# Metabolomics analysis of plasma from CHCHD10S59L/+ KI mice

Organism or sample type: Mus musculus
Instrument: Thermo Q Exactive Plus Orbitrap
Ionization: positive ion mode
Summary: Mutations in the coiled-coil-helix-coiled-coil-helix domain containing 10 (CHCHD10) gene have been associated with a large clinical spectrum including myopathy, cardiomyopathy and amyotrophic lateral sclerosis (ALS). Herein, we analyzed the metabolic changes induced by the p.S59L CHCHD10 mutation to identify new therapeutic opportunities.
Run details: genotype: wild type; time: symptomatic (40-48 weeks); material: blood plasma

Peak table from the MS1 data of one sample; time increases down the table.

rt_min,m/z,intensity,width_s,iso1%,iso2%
1.55,305.223,5.5e5,13,-,-
1.55,209.093,5.2e5,6,-,-
1.55,208.097,5.0e5,6,-,-
1.55,245.191,4.5e5,7,-,-
1.55,247.206,4.1e5,4,-,-
1.55,95.086,2.3e6,12,-,-
1.55,325.405,4.7e5,5,-,-
1.56,306.207,1.4e6,14,-,-
1.56,151.116,8.3e5,37,-,-
1.56,328.258,5.6e5,5,-,-
1.56,289.181,3.5e5,14,-,-
1.56,688.505,3.0e5,4,-,-
1.56,274.189,5.9e5,6,-,-
1.56,289.101,4.8e5,9,-,-
1.56,245.060,4.5e5,7,-,-
1.56,69.070,3.5e5,2,-,-
1.56,258.186,3.3e5,5,-,-
1.57,72.045,1.3e6,10,-,-
1.57,546.311,3.0e5,5,-,-
1.57,97.040,1.2e6,7,-,-
1.57,195.077,1.0e6,3,-,-
1.57,115.095,3.8e5,5,-,-
1.57,563.201,3.5e5,9,-,-
1.58,127.051,7.1e5,10,-,-
1.58,357.295,6.3e5,5,-,-
1.58,67.055,1.5e6,2,-,-
1.58,251.103,8.5e5,4,-,-
1.58,167.071,7.9e5,7,-,-
1.58,470.303,7.4e5,3,-,-
1.58,349.177,6.7e5,10,-,-
1.58,379.216,3.9e5,3,-,-
1.58,184.097,1.8e6,7,-,-
1.58,246.134,1.4e6,12,-,-
1.58,259.171,6.0e5,6,-,-
1.58,172.097,5.8e5,10,-,-
1.58,243.171,5.5e5,12,-,-
1.58,226.081,4.9e5,7,-,-
1.58,395.255,3.2e5,9,-,-
1.59,301.177,2.3e6,6,20,-
1.59,160.097,1.2e6,14,-,-
1.59,202.108,1.1e6,6,-,-
1.59,200.128,7.5e5,8,-,-
1.59,169.978,7.4e5,4,-,-
1.59,239.140,4.6e5,5,-,-
1.60,301.213,1.9e6,7,18,-
1.60,67.055,1.2e6,6,-,-
1.60,128.951,5.4e5,3,-,-
1.60,181.061,4.0e5,3,-,-
1.60,111.056,3.9e5,7,-,-
1.60,456.287,3.8e5,4,38,-
1.60,385.271,3.5e5,6,-,-
1.60,261.124,1.2e6,10,-,-
1.60,255.171,6.6e5,6,-,-
1.61,166.123,4.4e5,10,-,-
1.61,223.154,3.3e5,5,-,-
1.61,217.192,5.2e5,6,-,-
1.61,381.223,5.1e5,3,-,-
1.61,384.287,5.1e5,6,-,-
1.61,267.135,5.0e5,5,-,-
1.62,224.084,1.2e6,11,-,-
1.62,233.186,4.0e5,4,-,-
1.62,195.123,3.4e5,19,-,-
1.62,224.129,1.2e6,6,14,-
1.62,337.213,6.5e5,7,-,-
1.62,207.058,5.1e5,8,-,-
1.62,363.265,4.1e5,6,-,-
1.62,135.081,2.2e6,8,13,-
1.62,129.091,5.0e5,7,-,-
1.62,325.223,3.7e5,3,-,-
1.63,184.134,2.5e6,9,12,-
1.63,388.318,1.4e6,3,26,-
1.63,386.303,9.4e5,8,25,-
1.63,372.287,8.4e5,4,-,-
1.63,161.096,8.0e5,6,-,-
1.63,156.139,7.4e5,10,-,-
1.63,138.128,6.2e5,8,-,-
1.63,343.224,5.8e5,11,-,-
1.63,398.275,5.5e5,6,-,-
1.63,283.202,5.4e5,8,-,-
1.63,409.190,5.3e5,6,-,-
1.63,295.203,4.7e5,8,-,-
1.63,124.076,3.3e5,7,-,-
1.63,488.313,3.2e5,3,-,-
1.63,369.239,2.9e5,12,-,-
1.63,309.218,2.4e6,6,18,-
1.63,325.213,2.2e6,6,21,-
1.63,313.213,1.1e6,8,-,-
1.63,225.113,7.7e5,4,-,-
1.63,207.102,7.2e5,5,-,-
1.63,321.218,7.0e5,9,-,-
1.63,383.255,6.4e5,6,-,-
1.63,295.109,6.1e5,6,-,-
1.63,189.091,5.7e5,4,-,-
1.63,494.360,5.1e5,7,-,-
1.63,402.298,4.5e5,4,-,-
1.63,374.303,3.7e5,7,-,-
1.63,482.360,3.5e5,6,-,-
1.63,340.260,3.0e5,4,-,-
1.64,397.161,1.2e6,5,-,-
1.64,240.160,7.0e5,4,-,-
1.64,179.107,6.8e5,5,-,-
1.64,371.255,3.8e5,16,-,-
1.64,307.211,3.1e5,13,-,-
1.64,283.166,3.0e5,6,-,-
1.64,359.255,8.8e5,9,20,-
1.64,355.224,8.5e5,6,18,-
1.64,243.143,7.0e5,4,-,-
1.64,225.088,5.9e5,4,-,-
1.64,315.229,5.3e5,7,-,-
1.64,340.213,5.3e5,7,-,-
1.64,292.191,4.5e5,6,-,-
1.64,227.212,4.1e5,9,-,-
1.64,399.158,4.0e5,6,-,-
1.64,345.266,3.7e5,5,-,-
1.64,215.159,3.4e5,7,-,-
1.65,152.107,1.2e6,9,12,-
1.65,158.154,5.7e5,17,-,-
1.65,365.172,5.4e5,6,-,-
1.65,219.077,4.8e5,4,-,-
1.65,230.139,3.7e5,8,-,-
1.65,335.197,2.0e6,5,23,-
1.65,136.076,4.0e5,11,-,-
1.65,199.108,3.5e5,7,-,-
1.66,333.149,7.3e5,4,-,-
1.66,258.134,4.9e5,5,-,-
1.66,421.206,1.1e6,3,19,-
1.66,252.079,6.5e5,7,-,-
1.66,239.103,6.2e5,4,-,-
1.66,237.160,5.3e5,9,-,-
1.66,311.198,4.6e5,6,-,-
1.66,170.082,4.0e5,7,-,-
1.66,240.124,3.6e5,8,-,-
1.66,174.055,1.5e6,6,14,-
1.66,215.176,9.7e5,7,-,-
1.66,192.069,5.1e5,10,-,-
1.66,269.187,3.8e5,6,-,-
1.66,255.044,3.6e5,12,-,-
1.66,182.082,3.1e5,9,-,-
1.66,198.113,3.1e5,5,-,-
1.66,137.046,3.0e5,5,-,-
1.67,214.108,3.3e5,7,-,-
1.67,158.060,1.5e6,5,11,-
1.67,130.066,9.4e5,6,-,-
1.67,267.181,3.7e5,8,-,-
1.67,195.057,3.6e5,16,-,-
1.67,149.108,3.5e5,9,-,-
1.68,247.108,2.4e6,6,15,-
1.68,132.045,1.3e6,7,-,-
1.68,225.160,9.8e5,9,-,-
1.68,162.055,8.3e5,8,-,-
1.68,157.076,7.0e5,7,-,-
1.68,180.066,3.0e5,4,-,-
1.68,210.113,2.0e6,4,14,-
1.68,436.162,7.9e5,7,-,-
1.68,223.145,5.7e5,6,-,-
1.68,277.076,4.6e5,7,-,-
1.68,211.097,3.9e5,4,-,-
1.68,252.160,3.3e5,8,-,-
1.68,120.012,3.1e5,4,-,-
1.69,209.139,7.1e5,5,-,-
1.69,287.161,6.0e5,5,-,-
1.69,129.066,3.6e5,4,-,-
1.69,151.006,9.5e5,4,-,-
1.69,124.053,4.1e5,5,-,-
1.69,88.022,3.4e5,4,-,-
1.69,206.118,3.0e5,11,-,-
1.70,228.124,2.5e6,4,12,-
1.70,176.038,2.0e6,4,-,-
1.70,204.124,1.0e6,4,-,-
1.70,134.027,9.2e5,4,-,-
1.70,250.094,7.0e5,7,-,-
1.70,147.081,5.1e5,5,-,-
1.70,193.086,4.9e5,4,-,-
1.70,311.103,4.7e5,8,-,-
1.70,541.219,4.6e5,7,-,-
1.70,351.192,7.7e5,4,23,-
1.70,178.054,5.0e5,2,-,-
1.70,76.040,3.1e5,3,-,-
1.71,154.087,3.0e5,17,-,-
1.71,298.098,1.6e6,6,13,-
1.71,130.050,5.8e5,4,-,-
1.71,194.049,5.5e5,4,-,-
1.71,165.091,4.8e5,7,-,-
1.71,299.161,3.2e5,4,-,-
1.71,240.037,3.0e5,3,-,-
1.71,188.074,1.8e6,5,-,-
1.71,114.055,1.0e6,4,-,-
1.71,132.066,4.9e5,9,-,-
1.71,136.062,3.6e5,8,-,-
1.72,102.056,5.3e5,5,-,-
1.72,263.122,4.5e5,3,-,-
1.73,116.046,2.2e6,6,-,-
1.73,95.050,3.2e5,6,-,-
1.73,138.092,5.8e5,7,-,-
1.74,218.139,7.6e5,7,-,-
1.74,168.102,1.2e6,6,9,-
1.74,151.076,9.6e5,6,-,-
1.74,199.181,8.0e5,9,15,-
1.75,242.187,3.2e5,6,-,-
1.75,153.041,3.0e5,7,-,-
1.75,259.108,2.3e6,4,17,-
1.75,187.145,2.1e6,7,10,-
1.76,152.071,3.7e5,7,-,-
1.76,182.154,2.9e5,6,-,-
1.77,151.097,1.5e6,6,7,-
1.77,140.079,3.6e5,7,-,-
1.77,253.165,3.0e5,6,-,-
1.78,229.155,3.0e5,3,-,-
1.79,316.140,3.2e5,6,-,-
1.79,157.086,1.4e6,6,-,-
1.79,167.155,3.3e5,6,-,-
1.80,140.107,4.9e5,5,-,-
1.80,126.055,3.7e5,5,-,-
1.80,273.145,1.2e6,5,17,-
1.80,111.092,5.0e5,9,-,-
1.80,247.093,3.3e5,6,-,-
1.81,262.102,8.9e5,6,19,-
1.81,279.135,4.3e5,4,24,-
1.82,266.114,1.1e6,4,13,-
1.83,485.291,3.4e5,3,-,-
1.83,449.216,1.2e6,9,21,32
1.83,162.076,1.2e6,7,8,-
1.83,183.077,6.5e5,7,-,-
1.83,210.161,3.0e5,3,-,-
1.84,269.096,7.7e5,6,14,-
1.84,150.128,4.9e5,20,-,-
1.85,195.077,5.9e5,3,-,-
1.85,205.042,4.1e5,12,-,-
1.86,90.056,8.0e5,3,-,-
1.86,115.051,2.1e6,3,4,-
1.86,223.053,1.2e6,9,11,32
1.86,133.061,1.0e6,3,-,-
1.86,177.047,3.0e5,4,-,-
1.88,448.052,1.5e6,13,-,-
1.88,89.060,4.1e5,6,-,-
1.89,336.054,1.4e6,13,-,-
1.89,342.045,9.2e5,13,-,-
1.89,139.051,1.5e6,5,9,-
1.89,88.076,1.1e6,2,-,-
1.89,133.086,4.2e5,5,-,-
1.90,391.055,7.7e5,13,-,-
1.90,287.045,5.8e5,13,-,-
1.90,389.058,3.5e5,13,-,-
1.90,495.064,4.7e5,10,-,-
1.90,181.038,3.6e5,13,-,-
1.91,205.134,5.0e5,9,-,-
1.91,62.044,2.1e6,6,-,-
1.91,102.067,1.6e6,6,-,-
1.91,711.073,1.4e6,13,-,-
1.91,62.038,1.3e6,4,-,-
1.91,503.052,5.6e5,13,-,-
1.91,719.061,3.3e5,11,-,-
1.92,177.044,1.1e6,13,-,-
1.92,283.051,5.0e5,13,-,-
1.92,552.061,3.2e5,10,-,-
1.92,332.332,4.4e5,3,29,-
1.92,230.139,3.5e5,7,-,-
1.92,130.062,4.5e5,6,-,-
1.93,446.055,2.3e6,13,-,-
1.93,340.048,2.2e6,13,-,-
1.93,444.058,2.1e6,13,-,-
1.93,713.070,1.7e6,12,-,-
1.93,499.058,1.5e6,11,-,-
1.93,715.067,1.4e6,13,13,-
1.93,497.061,1.1e6,13,-,-
1.93,501.055,1.1e6,11,-,-
1.93,442.061,8.6e5,13,-,-
1.93,285.048,8.3e5,13,-,-
1.93,393.052,8.0e5,13,-,-
1.93,709.076,7.5e5,13,-,-
1.93,450.049,6.0e5,13,-,-
1.93,395.049,4.2e5,14,-,-
1.94,104.108,5.2e5,5,-,-
1.94,485.291,4.0e5,1,-,-
1.95,179.041,1.1e6,13,-,-
1.95,61.053,4.7e5,1,-,-
1.95,717.064,8.1e5,11,-,-
1.96,482.295,4.5e5,2,-,-
1.97,464.284,1.0e6,2,35,-
1.97,304.301,8.9e5,6,25,-
1.97,500.306,4.4e5,2,34,-
1.97,126.092,3.6e5,4,-,-
1.97,309.112,3.5e5,2,-,-
1.97,458.268,3.3e5,2,34,-
1.97,61.028,4.4e5,3,-,-
1.98,421.273,4.4e5,2,-,-
1.98,438.299,1.2e6,3,23,-
1.98,173.067,7.6e5,6,-,-
1.98,417.241,5.3e5,2,30,-
1.98,461.134,4.8e5,6,-,-
1.98,436.284,4.7e5,2,33,-
1.98,85.029,4.2e5,3,-,-
1.98,145.050,3.9e5,3,-,-
1.98,212.113,3.8e5,3,-,-
1.99,434.268,1.8e6,2,24,-
1.99,226.144,1.8e6,4,13,-
1.99,209.056,1.8e6,2,11,-
1.99,245.077,1.8e6,2,8,-
1.99,155.045,7.0e5,2,-,-
1.99,179.046,5.0e5,2,-,-
1.99,138.055,4.9e5,4,-,-
1.99,153.055,3.8e5,2,-,-
1.99,268.074,3.1e5,6,-,-
1.99,320.138,1.5e6,3,14,30
1.99,393.241,1.4e6,2,21,13
1.99,255.098,1.3e6,4,14,-
1.99,246.134,1.0e6,4,13,-
1.99,200.128,4.3e5,4,-,-
1.99,263.103,4.0e5,2,-,-
1.99,369.353,3.9e5,3,39,-
1.99,98.985,3.5e5,3,-,-
1.99,253.094,3.1e5,3,-,-
1.99,133.076,3.0e5,8,-,-
1.99,462.299,2.9e5,2,-,-
2.00,259.166,2.0e6,3,12,-
2.00,185.165,1.2e6,3,10,-
2.00,191.107,1.1e6,5,13,-
2.00,402.133,5.7e5,3,21,35
2.00,228.171,5.3e5,3,-,-
2.00,313.213,4.4e5,3,-,-
2.00,309.218,3.9e5,4,-,-
2.00,186.113,3.6e5,7,-,-
2.00,168.139,3.5e5,4,-,-
2.00,328.234,3.2e5,3,-,-
2.00,209.118,3.1e5,7,-,-
2.00,323.197,3.0e5,4,-,-
2.00,162.055,2.9e5,5,-,-
2.00,286.177,1.3e6,3,13,-
2.00,305.158,1.0e6,2,13,-
2.00,431.099,4.8e5,3,-,-
2.00,173.129,4.0e5,4,-,-
2.00,471.198,3.6e5,2,-,-
2.00,390.203,3.6e5,3,-,-
2.00,476.349,3.1e5,5,-,-
2.00,231.171,1.2e6,7,13,-
2.00,336.229,8.4e5,11,-,-
2.00,357.239,6.6e5,5,19,-
2.00,323.234,5.8e5,8,23,-
2.00,319.202,5.1e5,4,28,-
2.00,340.260,4.6e5,5,-,-
2.00,341.244,3.9e5,10,-,-
2.00,483.295,3.3e5,4,-,-
2.00,210.113,3.2e5,5,-,-
2.00,258.171,3.0e5,4,-,-
2.00,325.213,3.0e5,13,-,-
2.01,241.082,1.3e6,7,-,-
2.01,208.134,3.1e5,22,-,-
2.02,339.229,1.0e6,7,-,-
2.02,321.218,3.6e5,9,-,-
2.02,156.110,3.5e5,12,-,-
2.03,200.184,4.3e5,10,-,-
2.03,456.308,3.8e5,6,39,-
2.03,153.041,3.6e5,6,-,-
2.03,119.086,1.6e6,3,-,-
2.03,173.137,9.5e5,11,-,-
2.03,173.157,4.5e5,9,-,-
2.04,110.097,3.9e5,7,-,-
2.04,67.055,6.7e5,5,-,-
2.04,111.081,4.0e5,10,-,-
2.04,252.160,1.1e6,5,15,-
2.04,236.084,9.9e5,13,-,-
2.04,118.066,8.8e5,12,-,-
2.04,107.086,3.9e5,7,-,-
2.04,91.055,3.2e5,11,-,-
2.04,117.070,3.0e5,11,-,-
2.05,427.304,1.1e6,8,-,-
2.05,449.286,4.2e5,6,-,-
2.05,452.110,3.8e5,5,-,-
2.05,153.139,3.3e5,9,-,-
2.05,245.150,3.0e5,5,-,-
2.05,152.107,5.3e5,11,-,-
2.05,162.092,3.6e5,10,-,-
2.06,227.176,6.3e5,8,-,-
2.06,273.145,4.7e5,5,-,-
2.06,180.102,2.5e6,10,12,-
2.06,136.112,2.3e6,7,-,-
2.06,285.218,1.6e6,26,-,-
2.06,126.128,1.2e6,10,-,-
2.06,173.118,1.0e6,12,-,-
2.06,227.103,4.1e5,7,-,-
2.06,428.307,3.0e5,7,-,-
2.07,279.138,5.3e5,7,-,-
2.08,368.275,8.3e5,8,-,-
2.08,143.082,4.5e5,6,-,-
2.08,93.071,3.1e5,10,-,-
2.08,259.129,2.1e6,4,14,-
2.08,119.086,1.5e6,1,16,-
2.08,215.153,1.1e6,9,-,-
2.08,236.137,7.5e5,8,-,-
2.08,67.055,6.0e5,6,-,-
2.08,212.129,4.0e5,7,-,-
2.08,242.103,3.2e5,5,-,-
2.08,108.081,3.1e5,15,-,-
2.08,177.091,4.4e5,7,-,-
2.08,304.187,3.1e5,5,-,-
2.09,326.253,4.9e5,13,-,-
2.09,216.162,4.0e5,6,-,-
2.09,154.142,3.1e5,9,-,-
2.10,119.086,1.6e6,2,-,-
2.10,194.115,7.7e5,8,-,-
